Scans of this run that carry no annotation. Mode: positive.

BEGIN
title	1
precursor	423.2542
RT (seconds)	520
mass/charge  I
=========================
123.122      153
142.998      191
174.974      238
186.069      157
189.006      999
195.068      179
203.023      213
213.031      225
359.214      268
362.213      162
377.222      361
380.228      162
383.255      174
397.240      319
END

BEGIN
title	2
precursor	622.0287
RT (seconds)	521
mass/charge  I
=========================
95.087       62
245.934      57
267.946      69
289.943      51
306.781      62
344.706      59
411.983      49
464.079      45
476.933      45
486.724      52
540.010      76
619.179      48
619.370      145
622.027      999
END

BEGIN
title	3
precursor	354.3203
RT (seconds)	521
mass/charge  I
=========================
162.106      94
175.112      99
238.926      104
243.217      109
294.232      129
308.302      139
311.196      149
312.325      114
315.135      99
329.763      94
331.306      378
332.302      129
349.262      114
354.317      999
END

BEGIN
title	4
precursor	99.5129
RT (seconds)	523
mass/charge  I
=========================
96.017       408
96.509       182
97.010       999
99.512       704
END

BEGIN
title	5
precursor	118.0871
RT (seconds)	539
mass/charge  I
=========================
116.977      53
117.074      38
117.867      30
117.959      102
117.979      41
118.087      999
118.123      35
118.152      36
END

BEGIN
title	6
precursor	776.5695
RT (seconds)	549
mass/charge  I
=========================
125.000      103
146.983      53
184.074      999
185.076      58
204.083      75
264.270      120
274.095      156
292.109      43
366.139      74
385.282      92
389.307      73
575.501      54
597.489      44
776.564      226
END

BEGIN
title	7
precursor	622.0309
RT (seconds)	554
mass/charge  I
=========================
99.080       52
190.978      47
206.138      54
210.921      49
212.923      66
219.172      52
235.167      58
363.252      61
393.972      94
415.792      58
602.576      47
619.382      223
620.399      65
622.031      999
END

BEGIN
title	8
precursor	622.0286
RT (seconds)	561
mass/charge  I
=========================
224.153      49
269.947      58
292.924      39
305.957      54
315.860      56
371.242      39
391.970      41
469.231      43
477.983      42
540.033      42
619.271      37
619.363      65
620.367      125
622.028      999
END

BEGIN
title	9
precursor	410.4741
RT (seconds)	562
mass/charge  I
=========================
82.072       41
98.985       41
137.132      64
153.993      40
182.960      49
295.864      49
299.160      49
314.169      53
314.203      43
337.170      65
340.776      92
368.202      47
390.345      53
410.472      999
END

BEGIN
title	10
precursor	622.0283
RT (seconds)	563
mass/charge  I
=========================
115.966      57
146.987      63
185.944      63
267.951      59
270.001      56
274.096      68
290.930      89
309.958      70
413.975      70
464.983      54
467.090      61
520.014      59
619.369      127
622.028      999
END

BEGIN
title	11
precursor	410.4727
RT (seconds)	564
mass/charge  I
=========================
133.097      52
136.989      42
142.027      36
165.017      42
189.006      64
228.941      42
229.039      40
268.091      40
321.218      51
330.021      38
340.755      46
360.276      42
408.397      43
410.473      999
END

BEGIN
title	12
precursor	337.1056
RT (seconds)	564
mass/charge  I
=========================
135.080      999
153.167      851
232.188      740
276.035      481
321.319      999
332.682      703
END

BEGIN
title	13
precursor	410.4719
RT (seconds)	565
mass/charge  I
=========================
125.004      60
169.040      39
174.137      45
184.067      82
189.008      49
191.036      38
215.110      42
249.114      37
298.191      43
337.192      50
343.187      41
357.217      47
384.115      67
410.471      999
END

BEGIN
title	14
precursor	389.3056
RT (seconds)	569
mass/charge  I
=========================
86.098       86
113.138      72
125.099      79
132.991      82
180.918      89
283.152      110
313.221      110
357.702      96
362.259      117
366.963      76
386.729      89
387.200      312
387.234      103
389.303      999
END

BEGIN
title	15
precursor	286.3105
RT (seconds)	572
mass/charge  I
=========================
111.105      115
183.173      166
185.000      115
218.913      124
220.879      179
251.896      137
251.923      141
256.889      239
261.902      192
263.891      175
279.906      209
280.889      102
284.296      132
286.312      999
END

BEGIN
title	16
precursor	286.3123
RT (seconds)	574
mass/charge  I
=========================
85.102       79
169.058      128
200.144      120
233.905      169
238.885      94
240.873      98
243.887      150
252.919      94
261.861      109
261.899      342
261.937      113
279.905      627
280.000      146
286.312      999
END

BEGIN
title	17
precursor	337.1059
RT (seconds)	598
mass/charge  I
=========================
203.069      65
204.798      61
246.202      90
308.298      104
331.896      65
335.226      137
337.105      999
END

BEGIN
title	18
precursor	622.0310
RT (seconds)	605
mass/charge  I
=========================
99.041       49
135.118      41
267.946      36
349.967      40
355.250      46
451.294      43
475.992      43
486.315      40
540.008      43
558.011      101
619.374      131
619.446      46
620.363      101
622.027      999
END

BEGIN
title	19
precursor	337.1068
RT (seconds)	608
mass/charge  I
=========================
244.110      93
255.176      82
285.129      79
294.909      96
299.170      58
327.909      48
335.208      103
335.303      62
337.107      999
END

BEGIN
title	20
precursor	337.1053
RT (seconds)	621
mass/charge  I
=========================
173.097      82
182.083      55
203.108      60
205.082      91
219.169      80
267.937      55
333.789      33
335.154      63
335.191      181
335.221      71
335.303      49
337.106      999
END

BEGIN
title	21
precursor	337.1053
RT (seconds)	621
mass/charge  I
=========================
85.101       77
110.108      135
220.212      74
237.225      74
239.145      54
246.859      89
301.183      66
306.038      174
308.902      151
317.743      85
335.225      74
337.108      999
END

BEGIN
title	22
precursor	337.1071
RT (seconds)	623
mass/charge  I
=========================
151.066      103
169.981      68
185.133      89
274.847      57
305.180      60
333.876      53
335.129      64
335.232      256
337.103      999
END

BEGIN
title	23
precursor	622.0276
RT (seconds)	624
mass/charge  I
=========================
184.083      73
243.940      98
280.264      54
285.954      107
331.159      58
415.942      52
488.534      61
510.569      58
540.995      52
619.372      339
619.459      81
620.368      58
620.495      58
622.031      999
END

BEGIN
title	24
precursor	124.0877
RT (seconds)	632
mass/charge  I
=========================
123.056      183
123.093      137
124.056      152
124.089      999
END

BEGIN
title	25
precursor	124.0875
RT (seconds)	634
mass/charge  I
=========================
115.966      61
124.088      999
END

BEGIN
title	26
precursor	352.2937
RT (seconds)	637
mass/charge  I
=========================
86.098       82
123.116      72
125.002      254
184.074      999
219.223      34
256.258      33
262.267      49
264.270      510
265.266      47
329.838      39
331.306      35
343.211      40
343.289      310
343.791      117
END

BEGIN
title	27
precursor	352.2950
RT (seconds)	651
mass/charge  I
=========================
85.099       102
123.046      67
184.035      70
184.075      999
194.189      64
239.241      64
254.875      72
264.204      75
264.273      999
265.276      354
283.055      80
301.227      86
343.292      182
344.295      64
END

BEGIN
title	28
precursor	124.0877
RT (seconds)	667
mass/charge  I
=========================
123.057      188
123.097      75
124.058      20
124.088      999
END

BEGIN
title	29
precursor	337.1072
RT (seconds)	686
mass/charge  I
=========================
97.102       89
125.022      75
199.113      60
213.049      51
244.121      60
290.285      66
335.184      63
335.217      209
337.106      999
END

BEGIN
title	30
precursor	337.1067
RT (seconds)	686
mass/charge  I
=========================
167.019      65
218.875      121
221.065      98
221.870      72
223.064      111
292.254      85
293.936      62
298.308      85
317.000      65
335.182      85
335.226      138
335.270      69
335.301      65
337.109      999
END

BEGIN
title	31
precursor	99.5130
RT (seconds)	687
mass/charge  I
=========================
88.007       389
97.010       999
END

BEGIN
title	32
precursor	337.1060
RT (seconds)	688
mass/charge  I
=========================
89.057       59
106.954      52
154.053      78
188.114      72
233.904      59
274.089      52
277.016      52
285.986      59
317.141      55
325.229      85
331.987      59
332.270      117
335.227      107
337.105      999
END

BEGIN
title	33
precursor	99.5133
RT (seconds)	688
mass/charge  I
=========================
97.008       999
END

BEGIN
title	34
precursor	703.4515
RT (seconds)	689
mass/charge  I
=========================
184.075      999
185.077      61
700.514      35
703.455      354
END

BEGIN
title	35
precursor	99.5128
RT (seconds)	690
mass/charge  I
=========================
88.006       197
92.947       114
97.010       999
END

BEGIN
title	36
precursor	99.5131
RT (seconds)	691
mass/charge  I
=========================
88.009       250
97.010       999
END

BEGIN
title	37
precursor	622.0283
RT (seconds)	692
mass/charge  I
=========================
176.140      101
182.978      114
255.154      78
357.210      108
393.968      124
428.261      98
475.996      111
573.334      82
618.410      98
619.235      91
619.375      999
620.330      202
620.370      388
620.422      173
END

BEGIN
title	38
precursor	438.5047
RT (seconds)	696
mass/charge  I
=========================
85.101       19
136.991      18
143.004      24
170.065      18
174.989      23
191.024      18
227.058      24
349.189      23
351.189      22
367.195      53
369.200      32
372.198      25
417.269      18
438.505      999
END

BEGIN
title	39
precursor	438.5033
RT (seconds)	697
mass/charge  I
=========================
163.013      21
171.034      18
173.017      18
211.027      18
226.001      20
258.003      22
313.183      20
349.200      29
367.204      21
369.189      29
395.957      23
397.256      18
404.761      45
438.504      999
END

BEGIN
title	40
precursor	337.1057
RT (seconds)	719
mass/charge  I
=========================
119.959      133
126.086      84
151.099      120
174.134      80
190.863      107
193.129      155
215.984      115
270.891      49
291.191      107
335.167      182
335.222      146
337.108      999
END

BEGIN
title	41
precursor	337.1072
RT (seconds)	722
mass/charge  I
=========================
228.056      82
229.945      66
230.074      86
295.141      99
319.286      49
335.313      58
337.107      999
END

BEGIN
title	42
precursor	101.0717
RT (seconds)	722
mass/charge  I
=========================
99.970       54
100.512      61
100.649      57
101.070      999
END

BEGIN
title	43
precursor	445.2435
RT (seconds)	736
mass/charge  I
=========================
93.068       45
151.981      43
226.127      45
240.986      67
256.938      58
282.977      43
339.187      45
371.258      58
396.001      43
399.238      196
428.768      69
440.846      41
443.340      215
445.239      999
END

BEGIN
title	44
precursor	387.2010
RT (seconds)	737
mass/charge  I
=========================
82.951       109
84.088       82
97.102       106
158.964      76
162.995      58
249.039      61
276.904      85
326.044      91
343.930      61
385.153      61
385.183      73
385.249      386
385.294      134
387.198      999
END

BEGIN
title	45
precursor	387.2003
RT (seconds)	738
mass/charge  I
=========================
75.924       75
184.885      43
218.922      55
241.177      37
283.151      41
287.116      37
290.022      37
293.997      41
309.288      75
318.148      46
339.216      39
341.195      43
385.255      503
387.197      999
END

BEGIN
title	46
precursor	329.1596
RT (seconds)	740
mass/charge  I
=========================
98.982       73
133.977      88
217.886      117
243.867      78
244.889      107
261.892      68
263.838      73
263.894      81
284.845      83
286.311      107
286.900      107
327.118      81
327.229      65
329.156      999
END

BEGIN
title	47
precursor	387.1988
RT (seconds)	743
mass/charge  I
=========================
80.941       93
115.965      62
116.972      59
123.069      69
124.880      76
216.922      57
324.267      48
341.191      105
344.829      48
366.060      67
384.291      64
385.258      545
385.299      133
387.198      999
END

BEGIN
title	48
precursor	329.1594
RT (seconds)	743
mass/charge  I
=========================
230.890      60
244.142      49
254.911      49
258.893      118
262.900      56
263.891      243
279.912      52
280.861      62
281.902      292
283.888      56
286.317      56
304.918      49
306.974      73
329.156      999
END

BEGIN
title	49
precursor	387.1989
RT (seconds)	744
mass/charge  I
=========================
135.001      48
216.922      55
223.046      46
225.979      39
269.183      31
283.183      33
330.333      98
339.337      41
341.197      68
345.987      35
385.206      33
385.254      175
385.284      182
387.202      999
END

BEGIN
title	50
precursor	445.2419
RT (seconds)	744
mass/charge  I
=========================
131.001      57
191.002      43
203.108      75
241.014      43
251.068      43
294.181      36
318.910      39
324.929      39
341.192      41
375.105      41
397.189      47
399.231      124
443.337      69
445.242      999
END

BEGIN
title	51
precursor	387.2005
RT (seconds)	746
mass/charge  I
=========================
132.953      103
206.035      60
214.927      80
219.036      92
296.317      112
312.319      63
324.253      60
339.342      63
341.159      52
366.994      66
385.082      63
385.250      215
385.287      221
387.196      999
END

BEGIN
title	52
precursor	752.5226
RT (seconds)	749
mass/charge  I
=========================
146.983      492
184.074      999
185.076      125
390.274      138
547.467      100
551.504      158
569.456      248
570.469      98
573.485      222
693.435      233
694.446      128
697.482      226
750.545      120
752.517      878
END

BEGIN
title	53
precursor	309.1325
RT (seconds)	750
mass/charge  I
=========================
80.947       57
90.977       145
126.973      105
165.169      88
209.116      67
233.231      67
240.906      57
262.150      88
282.224      64
309.134      999
END

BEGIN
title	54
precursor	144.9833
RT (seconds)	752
mass/charge  I
=========================
103.055      39
103.956      46
121.967      999
123.966      127
131.962      109
132.968      43
134.962      46
144.984      757
END

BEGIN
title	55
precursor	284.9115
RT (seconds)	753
mass/charge  I
=========================
85.101       150
116.970      114
149.057      127
155.008      141
172.073      132
210.889      168
238.887      263
243.880      150
257.112      127
261.844      123
261.896      999
279.913      436
283.154      241
283.212      123
END

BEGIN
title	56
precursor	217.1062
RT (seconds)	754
mass/charge  I
=========================
80.945       136
90.979       61
133.931      142
148.935      64
151.934      53
155.935      53
189.999      55
192.968      72
217.104      999
END

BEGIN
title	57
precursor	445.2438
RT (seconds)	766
mass/charge  I
=========================
95.086       101
141.167      46
174.993      44
184.893      49
230.935      44
339.187      46
341.190      101
383.258      44
385.172      46
399.232      173
424.873      51
443.299      177
443.346      294
445.241      999
END

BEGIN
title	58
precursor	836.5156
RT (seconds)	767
mass/charge  I
=========================
146.984      52
184.074      604
185.994      61
329.242      86
373.207      150
465.239      114
487.217      64
559.530      61
649.516      123
651.527      57
832.582      224
833.587      139
834.532      95
836.518      999
END

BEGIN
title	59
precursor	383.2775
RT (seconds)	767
mass/charge  I
=========================
115.964      67
135.005      97
138.951      65
139.967      67
163.137      75
188.979      102
201.129      70
202.096      67
213.017      89
214.965      75
334.961      62
381.129      65
381.266      81
383.277      999
END

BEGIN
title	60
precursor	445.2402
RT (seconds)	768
mass/charge  I
=========================
171.007      72
195.937      72
211.030      83
218.913      78
228.940      64
277.282      69
339.127      114
371.253      103
399.231      197
400.233      94
443.185      78
443.264      83
443.328      133
445.240      999
END

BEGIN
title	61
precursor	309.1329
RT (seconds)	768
mass/charge  I
=========================
85.102       636
86.058       545
135.115      522
140.906      454
200.120      454
238.878      341
243.915      386
261.765      840
270.290      658
307.026      318
307.118      999
END

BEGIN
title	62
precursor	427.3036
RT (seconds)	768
mass/charge  I
=========================
90.977       51
141.138      59
158.957      43
179.013      38
190.914      56
193.210      62
212.110      43
217.953      45
267.272      40
307.991      46
315.074      43
356.206      84
378.827      49
427.303      999
END

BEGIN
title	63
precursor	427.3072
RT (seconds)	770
mass/charge  I
=========================
90.975       56
135.974      60
157.016      56
176.160      72
179.015      56
188.988      76
215.152      60
226.959      69
354.262      87
354.746      78
410.204      60
425.171      107
425.290      125
427.305      999
END

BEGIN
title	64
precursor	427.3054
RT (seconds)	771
mass/charge  I
=========================
85.101       34
95.087       35
129.069      73
212.898      46
215.146      38
233.975      44
283.103      46
307.994      39
364.175      39
380.289      38
416.736      48
417.223      45
425.254      42
427.304      999
END

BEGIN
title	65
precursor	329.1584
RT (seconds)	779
mass/charge  I
=========================
90.975       119
108.990      83
118.965      154
171.112      61
222.866      63
233.895      58
259.890      73
262.094      71
263.896      101
281.919      61
282.270      73
282.899      71
295.217      61
329.160      999
END

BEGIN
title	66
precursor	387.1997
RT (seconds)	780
mass/charge  I
=========================
112.963      90
125.904      77
127.146      69
134.995      59
191.022      72
334.884      85
340.158      61
341.192      336
342.202      56
343.987      67
385.222      87
385.263      356
385.293      290
387.198      999
END

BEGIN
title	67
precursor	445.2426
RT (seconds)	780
mass/charge  I
=========================
266.060      61
267.021      88
341.193      61
353.189      86
353.681      63
381.439      81
382.706      68
389.689      70
390.208      120
391.695      65
402.714      61
443.302      117
443.338      135
445.241      999
END

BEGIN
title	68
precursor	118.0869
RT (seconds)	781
mass/charge  I
=========================
116.970      126
117.077      74
117.849      43
117.960      120
117.979      120
118.087      999
118.122      101
END

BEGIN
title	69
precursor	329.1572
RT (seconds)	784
mass/charge  I
=========================
90.979       137
117.963      126
158.963      126
176.054      86
230.894      109
235.895      146
242.876      89
253.909      126
259.189      92
263.887      175
264.882      86
286.906      112
323.990      86
329.158      999
END

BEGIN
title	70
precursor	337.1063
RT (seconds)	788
mass/charge  I
=========================
132.990      64
134.023      107
135.006      80
135.115      77
198.869      67
251.203      70
279.972      77
299.170      74
311.978      55
332.129      80
335.192      120
337.105      999
END

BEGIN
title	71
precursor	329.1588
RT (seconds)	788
mass/charge  I
=========================
90.976       212
117.965      95
133.975      69
162.901      74
192.874      56
232.888      64
234.906      77
255.900      64
263.896      106
280.903      58
286.991      64
295.916      66
327.224      58
329.160      999
END

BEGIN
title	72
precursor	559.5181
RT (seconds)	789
mass/charge  I
=========================
89.924       10
99.080       9
121.099      8
191.030      10
257.171      8
258.922      9
399.250      14
457.281      9
515.328      31
556.381      11
556.959      11
557.386      11
557.648      13
559.519      999
END

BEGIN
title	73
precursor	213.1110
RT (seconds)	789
mass/charge  I
=========================
130.044      53
130.088      362
136.064      102
167.068      68
173.109      99
195.121      68
198.100      80
213.111      999
END

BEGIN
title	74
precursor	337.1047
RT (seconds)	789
mass/charge  I
=========================
134.018      80
169.019      73
169.064      37
179.106      77
186.855      60
212.245      87
250.154      47
289.181      60
319.217      133
319.261      103
335.221      97
337.106      999
END

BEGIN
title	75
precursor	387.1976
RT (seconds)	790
mass/charge  I
=========================
133.092      53
140.973      25
248.115      48
269.144      34
339.339      36
341.200      128
343.184      32
343.208      36
345.163      39
385.187      43
385.257      605
385.341      46
387.203      999
END

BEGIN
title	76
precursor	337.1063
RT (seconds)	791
mass/charge  I
=========================
90.974       93
134.999      147
158.967      68
169.983      61
252.859      43
270.974      65
296.339      72
319.279      72
335.124      50
335.182      115
335.222      97
337.107      999
END

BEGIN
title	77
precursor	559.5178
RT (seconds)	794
mass/charge  I
=========================
85.085       15
88.864       13
175.049      16
226.961      17
301.247      11
423.949      18
515.244      15
516.319      13
556.346      10
556.441      14
556.888      20
556.975      13
557.374      28
559.520      999
END

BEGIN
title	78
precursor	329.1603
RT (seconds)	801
mass/charge  I
=========================
90.976       474
135.011      107
158.970      111
175.119      114
231.889      111
235.901      86
240.881      80
263.891      325
283.149      107
286.991      90
304.912      93
326.380      93
327.326      128
329.160      999
END

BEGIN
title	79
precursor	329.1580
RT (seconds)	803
mass/charge  I
=========================
90.976       739
158.963      383
217.864      92
240.277      145
245.890      145
263.891      96
263.960      96
264.276      111
271.111      115
281.906      88
287.905      96
327.320      168
327.386      96
329.158      999
END

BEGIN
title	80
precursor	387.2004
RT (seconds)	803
mass/charge  I
=========================
80.946       46
90.980       37
185.893      37
216.922      156
218.922      40
220.003      50
254.975      31
266.922      29
341.192      135
347.781      21
385.158      37
385.258      556
387.205      999
END

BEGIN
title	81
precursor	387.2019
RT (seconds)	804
mass/charge  I
=========================
90.979       41
115.963      30
148.031      33
156.997      40
273.175      36
283.168      55
320.878      40
338.114      40
340.357      46
341.195      83
342.204      38
385.256      333
385.299      147
387.199      999
END

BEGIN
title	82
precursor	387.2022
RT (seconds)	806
mass/charge  I
=========================
82.944       44
206.005      44
238.138      68
271.858      48
283.154      114
339.350      44
341.185      58
341.212      60
341.975      40
342.053      38
345.026      80
385.218      44
385.262      645
387.204      999
END

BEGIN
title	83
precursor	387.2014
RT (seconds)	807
mass/charge  I
=========================
159.977      41
169.003      53
218.925      34
270.911      34
279.161      53
317.066      82
327.136      51
339.325      34
341.200      179
342.198      57
385.197      50
385.266      390
385.310      39
387.201      999
END

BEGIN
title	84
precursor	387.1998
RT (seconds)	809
mass/charge  I
=========================
80.948       56
135.005      92
148.035      59
158.964      59
216.946      66
283.156      118
302.931      61
340.189      61
341.192      96
342.204      78
385.183      59
385.224      146
385.257      355
387.196      999
END

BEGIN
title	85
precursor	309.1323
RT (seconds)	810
mass/charge  I
=========================
80.949       156
82.942       48
93.057       39
140.072      78
174.946      135
190.907      93
199.124      69
208.095      48
249.260      69
252.116      57
268.305      51
307.158      63
307.189      54
309.131      999
END

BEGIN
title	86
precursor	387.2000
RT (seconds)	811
mass/charge  I
=========================
121.025      37
146.916      49
154.133      39
175.099      24
216.919      59
218.918      24
219.100      36
323.055      27
340.198      27
341.189      93
342.199      29
385.165      37
385.258      379
387.201      999
END

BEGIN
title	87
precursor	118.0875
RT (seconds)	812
mass/charge  I
=========================
94.944       62
118.088      999
END

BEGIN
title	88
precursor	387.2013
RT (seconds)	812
mass/charge  I
=========================
216.926      138
219.179      103
226.937      62
270.973      65
317.180      65
322.260      49
341.067      60
341.191      160
351.272      60
385.256      597
385.676      52
387.201      999
END

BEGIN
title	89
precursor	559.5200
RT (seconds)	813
mass/charge  I
=========================
269.063      16
331.141      14
342.899      13
450.519      12
457.283      27
470.485      12
515.318      20
516.302      15
516.336      16
531.595      14
556.369      16
556.883      13
557.370      31
559.521      999
END

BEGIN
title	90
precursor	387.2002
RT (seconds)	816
mass/charge  I
=========================
155.009      53
216.923      102
218.922      112
249.165      80
260.042      63
260.931      49
284.817      56
317.095      51
341.200      68
344.997      51
368.819      85
384.985      114
385.258      503
387.201      999
END

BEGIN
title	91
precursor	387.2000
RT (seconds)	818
mass/charge  I
=========================
216.928      43
218.998      45
304.976      60
323.184      43
341.155      47
341.199      228
341.380      53
361.019      39
371.242      55
384.018      86
384.789      68
385.171      55
385.260      454
387.199      999
END

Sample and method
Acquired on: maXis
Sample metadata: run type: pooled QC
Project: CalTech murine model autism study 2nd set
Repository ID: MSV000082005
